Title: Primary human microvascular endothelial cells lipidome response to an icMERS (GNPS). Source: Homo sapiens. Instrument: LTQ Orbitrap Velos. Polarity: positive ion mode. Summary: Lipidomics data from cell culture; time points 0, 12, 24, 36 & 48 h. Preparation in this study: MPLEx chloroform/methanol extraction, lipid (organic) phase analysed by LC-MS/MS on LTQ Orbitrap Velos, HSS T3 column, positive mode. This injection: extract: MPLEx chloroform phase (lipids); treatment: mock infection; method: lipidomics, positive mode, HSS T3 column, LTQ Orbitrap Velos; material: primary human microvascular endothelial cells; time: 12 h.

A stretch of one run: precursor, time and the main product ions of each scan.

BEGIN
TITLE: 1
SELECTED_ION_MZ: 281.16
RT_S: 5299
                 m/z    RelativeIntensity
=========================================
            105.0962                   28
            149.0280                   74
            150.0115                   88
            151.1326                  192
            193.1625                   25
            205.1042                  207
            206.0842                  536
            207.1164                  999
            221.2750                   23
            263.3243                  125
            264.2497                   71
END

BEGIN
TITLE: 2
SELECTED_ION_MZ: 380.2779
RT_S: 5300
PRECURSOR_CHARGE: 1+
                 m/z    RelativeIntensity
=========================================
            107.9871                  168
            149.0872                   39
            152.1509                  145
            158.9809                   50
            210.2579                   39
            241.2788                   55
            243.9528                  146
            248.8766                   41
            250.2733                   70
            254.2822                   99
            268.2524                  151
            282.2513                  102
            293.2674                  119
            295.0848                  413
            311.9785                   35
            316.2002                  159
            317.1554                   52
            317.8279                   47
            321.2843                  373
            322.2957                  111
            327.2171                  165
            339.2741                  108
            344.8015                  386
            348.3594                   70
            362.3112                  999
            363.3029                  941
END

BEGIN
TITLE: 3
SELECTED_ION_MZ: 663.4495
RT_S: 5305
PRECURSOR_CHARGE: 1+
                 m/z    RelativeIntensity
=========================================
            439.2007                  136
            495.2632                  999
            551.3262                  759
            607.3881                  229
            663.4510                   26
END

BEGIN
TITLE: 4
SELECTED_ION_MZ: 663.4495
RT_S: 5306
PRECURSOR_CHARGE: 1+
                 m/z    RelativeIntensity
=========================================
            551.3702                  146
            607.4527                  999
            646.7697                   45
END

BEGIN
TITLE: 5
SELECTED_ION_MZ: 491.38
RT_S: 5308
                 m/z    RelativeIntensity
=========================================
            165.1477                  189
            168.1733                  160
            175.1169                  123
            178.9992                   71
            193.0198                  127
            199.0867                   97
            211.0914                   79
            239.2806                  100
            243.1897                  146
            270.3346                  322
            285.2703                  115
            291.2868                   81
            307.0972                  158
            309.9593                  118
            323.3158                   76
            333.3403                   80
            334.1472                   92
            337.4142                  330
            361.6842                  165
            363.4250                  100
            379.1453                  260
            391.1129                   84
            403.3838                  387
            405.1600                   99
            407.0629                  552
            431.2878                  423
            435.0560                   96
            447.3820                  167
            450.4033                   95
            456.6986                   75
            463.7115                  102
            464.5637                  135
            474.4070                  999
            475.0402                  143
            478.2910                  180
            483.4869                  724
END

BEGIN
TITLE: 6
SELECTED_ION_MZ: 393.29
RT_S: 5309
                 m/z    RelativeIntensity
=========================================
             72.0448                   34
            113.1246                  119
            141.1174                   33
            148.9931                  360
            150.0473                  294
            151.0029                  178
            169.0130                   48
            198.0583                   43
            200.1036                   20
            227.1396                   35
            239.1655                   59
            263.2531                   31
            280.1335                  316
            281.2201                  383
            294.3121                   27
            296.1962                   29
            308.1334                   28
            309.2223                   53
            311.9648                   25
            334.3235                   46
            335.3161                   62
            349.3575                   48
            351.2172                   21
            375.3510                  403
            376.3094                  999
END

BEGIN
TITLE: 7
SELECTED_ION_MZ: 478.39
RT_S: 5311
                 m/z    RelativeIntensity
=========================================
            102.1271                  105
            137.9908                   21
            167.9926                   72
            263.9023                   45
            304.9029                  183
            322.9131                  219
            360.8376                  287
            418.8533                   62
            419.8510                  999
            460.2420                   23
END

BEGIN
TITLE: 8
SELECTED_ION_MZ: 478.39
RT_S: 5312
                 m/z    RelativeIntensity
=========================================
            174.0732                   49
            196.1742                   71
            207.0857                   38
            213.0181                   41
            219.1078                   53
            239.2876                   46
            248.1120                   61
            293.1755                  104
            296.3597                   89
            306.0995                  119
            310.2795                   48
            321.1774                   39
            326.3868                  126
            328.0883                  103
            343.2176                  141
            352.4230                  103
            360.8009                   64
            378.4260                   48
            391.1527                  127
            393.3271                  178
            395.4034                   47
            416.2032                   66
            419.7397                  513
            420.4769                  336
            422.5107                   41
            425.2077                   78
            432.3725                   63
            433.4133                   56
            435.0057                  144
            437.2542                  176
            443.2343                  168
            444.1723                   98
            446.3697                  111
            460.4029                  999
            461.3049                  379
            462.1456                   67
END

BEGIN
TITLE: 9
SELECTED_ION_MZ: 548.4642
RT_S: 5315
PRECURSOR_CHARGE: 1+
                 m/z    RelativeIntensity
=========================================
            235.1953                  111
            250.2235                  112
            256.1472                   80
            264.8194                  224
            266.9805                  131
            270.9779                  148
            292.2647                   68
            299.1982                  116
            301.3636                  286
            306.1241                   61
            313.3153                   91
            319.0346                   78
            320.1749                  101
            322.3303                   78
            329.2768                   83
            337.1928                   77
            397.1745                   79
            401.2404                  112
            409.2754                   82
            450.3680                  101
            451.2781                  170
            458.6703                   78
            461.1732                  219
            464.2095                  199
            465.2541                  133
            467.0663                  174
            473.3333                   65
            489.3562                   98
            490.3601                  451
            492.2896                   92
            502.4602                  142
            510.3953                  144
            513.4540                  128
            530.6186                  999
            531.6511                  940
            540.9623                  395
END

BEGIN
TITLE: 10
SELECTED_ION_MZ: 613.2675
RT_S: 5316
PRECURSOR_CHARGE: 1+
                 m/z    RelativeIntensity
=========================================
            221.0916                   52
            239.2207                  631
            264.2748                   23
            265.2760                   23
            290.2310                   41
            340.0179                  181
            347.3423                   23
            355.0763                   33
            356.3162                   34
            357.1403                  102
            358.1124                   85
            359.1848                   28
            363.0694                   22
            385.1431                   22
            483.3406                   21
            508.9911                   35
            528.0822                   34
            529.2066                   22
            537.0817                   25
            538.7977                   38
            553.5428                   71
            555.3442                   37
            557.3162                   47
            580.4569                   32
            585.3721                   22
            594.7310                  124
            595.6913                  572
            596.3335                  999
END

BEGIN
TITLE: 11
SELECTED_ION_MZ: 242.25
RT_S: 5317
                 m/z    RelativeIntensity
=========================================
             98.1307                   28
            101.1071                  122
            156.1969                   46
            182.0085                  636
            182.9866                  114
            184.2294                  999
            197.2012                   43
            200.0289                  118
            201.1125                   33
            225.2778                  150
END

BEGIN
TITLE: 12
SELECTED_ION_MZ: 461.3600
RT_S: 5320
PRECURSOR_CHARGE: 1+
                 m/z    RelativeIntensity
=========================================
             83.0785                   90
             97.1117                   45
             99.0954                  512
            113.1395                   94
            141.1369                  834
            149.0072                  119
            155.1225                  589
            167.0889                   30
            288.2357                   76
            289.2578                  999
            302.3162                   91
            303.1369                  784
            307.2274                  447
            321.2125                  335
            376.0278                   25
            403.2576                   65
            443.3769                   79
            453.0164                   26
END

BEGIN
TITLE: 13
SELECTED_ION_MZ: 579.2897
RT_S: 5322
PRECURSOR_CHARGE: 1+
                 m/z    RelativeIntensity
=========================================
            301.1335                  999
            562.5708                  135
            570.9483                   24
END

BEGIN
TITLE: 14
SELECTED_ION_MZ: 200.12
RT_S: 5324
                 m/z    RelativeIntensity
=========================================
             84.1009                   61
             86.0597                  171
             99.0969                   47
            102.1423                  118
            103.0910                  211
            125.0931                   93
            126.0939                  425
            130.0259                   89
            136.9659                   69
            147.1063                   78
            154.1415                  474
            157.9685                   49
            159.1608                  209
            160.1766                   90
            172.1837                   52
            183.1048                  999
END

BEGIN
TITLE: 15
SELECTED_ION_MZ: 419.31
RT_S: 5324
                 m/z    RelativeIntensity
=========================================
            149.0229                  123
            259.9305                   23
            359.8304                   41
            360.8374                  999
END

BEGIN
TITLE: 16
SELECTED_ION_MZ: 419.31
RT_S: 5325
                 m/z    RelativeIntensity
=========================================
             71.0371                   22
            127.0764                  586
            141.1227                  197
            147.0984                   22
            149.0820                  166
            167.0508                   61
            197.0972                   28
            247.1077                   28
            261.0698                  260
            275.1387                  999
            287.1821                   22
            289.0913                  204
            293.1397                  232
            301.0351                   25
            304.3458                   31
            305.1964                   55
            307.1029                   72
            321.3869                   97
            334.1936                   37
            348.3086                   29
            359.1156                   70
            360.9123                  135
            362.0366                   86
            362.9904                   77
            375.1944                   46
            376.3279                   61
            378.1460                   20
            401.3037                  230
            402.2114                  106
            403.2515                  108
            411.0169                   31
END

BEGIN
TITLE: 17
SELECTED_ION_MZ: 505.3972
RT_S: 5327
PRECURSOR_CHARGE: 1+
                 m/z    RelativeIntensity
=========================================
            138.1673                   76
            155.0481                   82
            157.0432                   80
            180.9649                   81
            211.1670                   78
            227.2203                   99
            281.1390                  165
            282.3056                   85
            291.6944                  285
            323.2766                  163
            329.3634                   70
            334.7576                   76
            335.6609                   69
            362.9924                  181
            367.2615                   79
            369.0011                  240
            371.4348                   73
            375.4401                   67
            391.1073                   98
            416.2345                   93
            417.6810                   80
            420.7920                  269
            429.4925                   94
            430.1217                   95
            431.3894                  114
            444.9140                  165
            445.9702                  223
            447.1970                  188
            448.5055                  132
            461.8759                  117
            463.3428                  134
            469.3781                   91
            474.4432                   83
            487.4502                  705
            488.7180                  312
            497.1382                  999
END

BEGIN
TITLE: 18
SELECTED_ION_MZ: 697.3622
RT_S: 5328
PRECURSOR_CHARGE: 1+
                 m/z    RelativeIntensity
=========================================
            305.3043                  168
            311.2867                   65
            323.3753                  991
            340.0321                  243
            483.3057                   23
            535.1757                   24
            552.6836                  106
            561.6113                   24
            566.4938                   23
            573.7047                   49
            577.7972                   20
            580.7853                  136
            599.6572                   23
            608.8849                   22
            610.6247                   22
            612.9633                   24
            622.8140                   25
            637.6328                   44
            638.8266                   39
            639.7392                   55
            678.7923                  117
            680.1826                  999
            680.8553                   44
            688.8967                   29
END

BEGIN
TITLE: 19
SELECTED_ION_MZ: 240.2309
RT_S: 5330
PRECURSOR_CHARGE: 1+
                 m/z    RelativeIntensity
=========================================
             58.9284                   27
             72.0821                  279
            100.1302                  469
            101.0887                   48
            136.1687                   39
            138.1428                   56
            140.1833                   22
            141.0767                  331
            142.1092                   44
            152.1657                   69
            154.2013                  103
            164.1971                  150
            171.1463                   45
            179.1514                   74
            180.1750                  693
            181.0848                  999
            182.0663                  614
            183.0801                  190
            194.1679                  686
            195.2300                   88
            198.2129                  174
            222.2257                  411
            223.1400                  358
            224.0953                   68
END

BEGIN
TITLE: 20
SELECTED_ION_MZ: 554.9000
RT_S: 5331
                 m/z    RelativeIntensity
=========================================
            264.0438                   20
            296.3314                   21
            297.3594                   64
            469.8510                  126
            470.5171                  151
            495.3083                   38
            496.4279                   86
            536.9021                  248
            537.9118                  999
END

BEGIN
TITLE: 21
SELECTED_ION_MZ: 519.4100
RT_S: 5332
                 m/z    RelativeIntensity
=========================================
            206.9979                  123
            209.0763                  103
            215.0782                  106
            220.9554                   83
            225.1061                   69
            256.3001                  127
            280.1769                  229
            304.3080                  207
            309.2135                   88
            313.2633                  132
            319.1842                  310
            337.4077                  205
            339.1584                   81
            345.8879                  155
            379.3079                  134
            383.0739                  248
            390.7251                   75
            405.2054                  208
            419.3434                  197
            420.9886                  159
            425.3026                  261
            435.4322                  222
            447.4112                  129
            449.5073                   75
            459.3120                  296
            460.3500                  165
            461.2368                  445
            476.1783                  184
            478.2852                  128
            483.3618                   91
            484.3981                  257
            501.6776                  999
            502.5368                  739
            503.3182                  389
            510.9570                  353
            511.6901                  119
END

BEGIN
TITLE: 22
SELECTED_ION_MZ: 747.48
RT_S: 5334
                 m/z    RelativeIntensity
=========================================
            184.0327                   42
            301.0978                  170
            469.3166                  999
            491.1610                   22
            606.6799                   85
            662.5563                   33
            704.6099                   24
            729.6036                   58
END

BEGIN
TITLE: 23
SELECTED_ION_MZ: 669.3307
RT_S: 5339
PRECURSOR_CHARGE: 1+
                 m/z    RelativeIntensity
=========================================
            181.0969                   32
            283.2367                   54
            295.2635                  949
            311.2491                   96
            339.9380                  350
            370.9731                   22
            415.1083                   21
            436.0034                   21
            534.8860                   29
            550.9772                   32
            551.8243                   33
            552.7668                   43
            609.5342                   38
            611.6122                   35
            649.7326                   31
            650.8484                  109
            651.6390                  263
            652.3429                  999
            652.9881                   27
            660.5152                   29
END

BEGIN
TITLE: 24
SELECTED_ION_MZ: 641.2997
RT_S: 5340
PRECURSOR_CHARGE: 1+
                 m/z    RelativeIntensity
=========================================
            249.3136                   52
            267.2332                  641
            311.0211                   23
            340.0400                  232
            510.5846                   30
            524.6555                   73
            539.4621                   23
            556.2926                   42
            581.3215                   45
            583.2754                   38
            594.9801                   28
            622.2222                   25
            622.8633                   65
            623.6792                  215
            624.3408                  999
END

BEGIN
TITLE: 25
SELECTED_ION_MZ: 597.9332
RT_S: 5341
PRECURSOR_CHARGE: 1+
                 m/z    RelativeIntensity
=========================================
            201.1537                  102
            208.1289                  105
            262.1083                  115
            299.2773                   97
            364.4517                  138
            369.2721                  201
            387.0467                  127
            407.3103                   92
            410.1549                  104
            416.3260                  326
            423.4621                  186
            449.3477                  102
            478.7487                  154
            481.3536                  149
            485.9979                  145
            497.3250                  115
            500.4346                  203
            503.3801                  108
            509.3121                  150
            512.2794                  172
            513.5436                  168
            521.2460                  123
            535.2642                   98
            538.1611                  142
            540.4228                  387
            541.5124                  192
            554.1532                  172
            561.4272                  175
            562.1692                  497
            563.3766                  166
            579.6484                  648
            580.7084                  416
            581.4270                  999
            583.3693                   97
            584.2753                  171
            589.1064                  127
END

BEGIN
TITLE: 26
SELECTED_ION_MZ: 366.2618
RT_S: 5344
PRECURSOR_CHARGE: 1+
                 m/z    RelativeIntensity
=========================================
            130.8799                  209
            197.0587                  999
            229.7391                  216
            295.1167                  202
            321.2973                  348
            366.2605                  574
END

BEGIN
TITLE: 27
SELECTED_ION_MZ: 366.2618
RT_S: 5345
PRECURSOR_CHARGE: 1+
                 m/z    RelativeIntensity
=========================================
             88.0604                  220
            103.8858                  176
            109.9551                   65
            166.1523                  153
            191.2215                  153
            197.0627                  423
            198.0206                   86
            205.2612                   65
            212.2576                   97
            230.0298                   71
            230.9757                   77
            236.9533                  204
            238.1382                   76
            251.2480                  118
            254.2205                   88
            259.2440                  161
            268.3177                  109
            279.2094                  200
            280.0127                   95
            282.1599                  621
            292.2160                   86
            296.3479                   70
            303.2992                  150
            306.1275                  327
            307.0830                  315
            308.1274                  288
            309.1007                  832
            310.2144                  260
            311.1929                   68
            313.3400                  158
            321.0258                  362
            328.7346                  188
            335.3382                  118
            340.0868                  185
            348.3264                  720
            349.3193                  999
END

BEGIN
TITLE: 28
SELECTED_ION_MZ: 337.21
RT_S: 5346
                 m/z    RelativeIntensity
=========================================
            123.0857                  119
            147.0988                  175
            155.1494                  181
            163.1722                  387
            167.1227                  245
            207.1769                  307
            211.1606                  271
            215.1728                  406
            220.0878                  379
            225.1621                  294
            241.0517                  152
            245.2839                  367
            253.0199                  293
            260.9199                  247
            263.1504                   87
            275.1783                  185
            276.2596                  169
            279.1387                  725
            291.1725                  360
            293.1564                   84
            294.8459                  205
            302.3776                  184
            319.3383                  999
            320.3816                  277
            321.7514                  103
END

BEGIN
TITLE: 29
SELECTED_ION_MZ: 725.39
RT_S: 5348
                 m/z    RelativeIntensity
=========================================
            333.3683                  237
            339.9708                  309
            351.3930                  999
            361.2112                  162
            362.2985                  251
            364.2545                  168
            365.2057                  207
            367.3552                   42
            483.2005                   47
            488.2787                   50
            540.5986                   43
            542.6050                   92
            562.3429                   64
            580.8138                   77
            594.7512                   44
            595.5145                   39
            600.3505                   52
            605.6744                   45
            607.6099                   54
            608.7706                  587
            627.6901                  364
            640.5533                   85
            649.6044                   54
            666.5857                  898
            667.6299                  132
            668.7865                   37
            680.0591                   46
            681.6488                   49
            682.6075                  122
            688.7982                   61
            689.5760                   53
            690.4827                   44
            707.1711                  410
            708.3433                  785
            709.1337                  101
            717.0922                  147
END

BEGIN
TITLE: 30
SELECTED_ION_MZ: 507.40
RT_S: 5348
                 m/z    RelativeIntensity
=========================================
            186.8390                  425
            186.8444                  435
            190.8216                  432
            191.1069                  999
            210.9640                  531
            219.9731                  500
            224.8112                  499
            243.0137                  604
            301.1440                  550
            338.3357                  469
            339.3616                  519
            365.6576                  459
            382.2507                  550
END

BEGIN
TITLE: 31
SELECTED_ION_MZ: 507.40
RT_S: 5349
                 m/z    RelativeIntensity
=========================================
            138.1561                   58
            167.2026                   55
            168.1265                  148
            193.0886                  145
            201.1642                  112
            209.1559                   72
            219.2308                   53
            222.9853                  100
            225.1682                  280
            228.9425                   73
            243.0425                   66
            253.1775                  263
            271.1542                  240
            279.2518                   81
            285.2531                   65
            291.1281                  197
            297.3666                  114
            323.2474                  151
            327.0757                  104
            341.3374                   55
            371.1422                  147
            382.4340                  206
            395.1375                  490
            422.2475                  103
            431.2228                  202
            437.0280                   59
            444.1993                  156
            445.2805                  203
            448.4104                  756
            449.2837                  407
            465.4778                  285
            474.5103                  144
            489.4036                  999
            490.2268                  482
            491.3819                   70
            496.4328                   87
END

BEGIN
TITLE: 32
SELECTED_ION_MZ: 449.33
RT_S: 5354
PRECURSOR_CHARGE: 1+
                 m/z    RelativeIntensity
=========================================
             85.0963                  320
             99.1122                  294
            123.0385                   36
            142.0872                  790
            150.0424                   26
            151.1095                   70
            220.2510                   22
            275.9380                   37
            277.1419                   25
            289.2231                  378
            290.1550                  999
            291.1589                  924
            307.2238                   47
            308.1950                  258
            309.2109                  261
            313.1994                   23
            320.9162                   22
            323.3981                   48
            389.2081                   69
            390.1161                   41
            390.9912                   27
            417.5074                   31
            432.9299                   46
END

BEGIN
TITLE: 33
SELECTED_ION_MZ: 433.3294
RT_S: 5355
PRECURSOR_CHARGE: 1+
                 m/z    RelativeIntensity
=========================================
             85.0728                  499
            141.0821                  802
            148.9981                  199
            167.1206                   20
            245.1753                   21
            273.7179                   25
            275.1109                  999
            288.6876                  205
            289.2938                  541
            293.1669                  246
            307.2548                  263
            320.9435                   94
            323.0200                   29
            375.3088                   25
            398.8219                   20
            416.3919                   72
END

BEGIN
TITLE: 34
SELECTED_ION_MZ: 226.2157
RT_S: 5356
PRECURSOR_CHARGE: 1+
                 m/z    RelativeIntensity
=========================================
             58.0681                   99
             72.1034                  103
            107.0983                   57
            142.1483                   26
            145.1131                   34
            148.1741                   44
            155.0684                   83
            164.9933                   29
            166.1241                  319
            167.1741                  219
            170.1439                   28
            173.0690                   32
            181.2014                   75
            184.2381                   29
            185.0184                   98
            186.0515                   47
            193.1895                  136
            194.1810                   66
            208.2047                  999
            209.2175                  149
            209.9556                   27
END

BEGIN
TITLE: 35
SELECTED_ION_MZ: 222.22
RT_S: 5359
                 m/z    RelativeIntensity
=========================================
            100.1069                   54
            147.0575                  107
            152.1177                   78
            162.0670                  397
            164.0055                  332
            177.8507                   89
            179.1002                  529
            180.1114                  112
            181.1092                  338
            181.9997                  999
            205.2404                  478
            214.1352                  680
            222.2204                  808
END

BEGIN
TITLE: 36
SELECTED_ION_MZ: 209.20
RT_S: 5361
                 m/z    RelativeIntensity
=========================================
            139.1091                   78
            149.0263                  999
            167.0481                  495
            191.0272                  765
END

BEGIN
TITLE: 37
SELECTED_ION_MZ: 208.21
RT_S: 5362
                 m/z    RelativeIntensity
=========================================
            208.0934                    6
            208.1358                    7
            208.1462                    8
            208.1688                  226
            208.2052                  999
END

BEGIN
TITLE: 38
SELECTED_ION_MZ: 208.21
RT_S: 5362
                 m/z    RelativeIntensity
=========================================
            123.0859                   96
            149.1281                  524
            161.0488                   91
            166.1289                   39
            167.0532                   53
            173.1862                   85
            180.1894                  999
            191.0664                  280
END

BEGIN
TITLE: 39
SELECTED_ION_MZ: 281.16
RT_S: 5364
                 m/z    RelativeIntensity
=========================================
            104.9916                  253
            140.1437                  147
            149.0231                  738
            150.0262                  938
            151.0277                  999
            198.8632                  147
END

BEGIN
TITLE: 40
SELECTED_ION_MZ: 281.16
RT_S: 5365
                 m/z    RelativeIntensity
=========================================
            123.1576                   22
            149.1259                  107
            150.1116                   65
            151.0879                  157
            182.2065                   23
            205.0804                  156
            206.0822                  442
            207.0837                  999
            221.2218                   50
            235.2436                   60
            239.9497                   26
            245.2598                   24
            263.1394                  136
            264.2308                   68
END
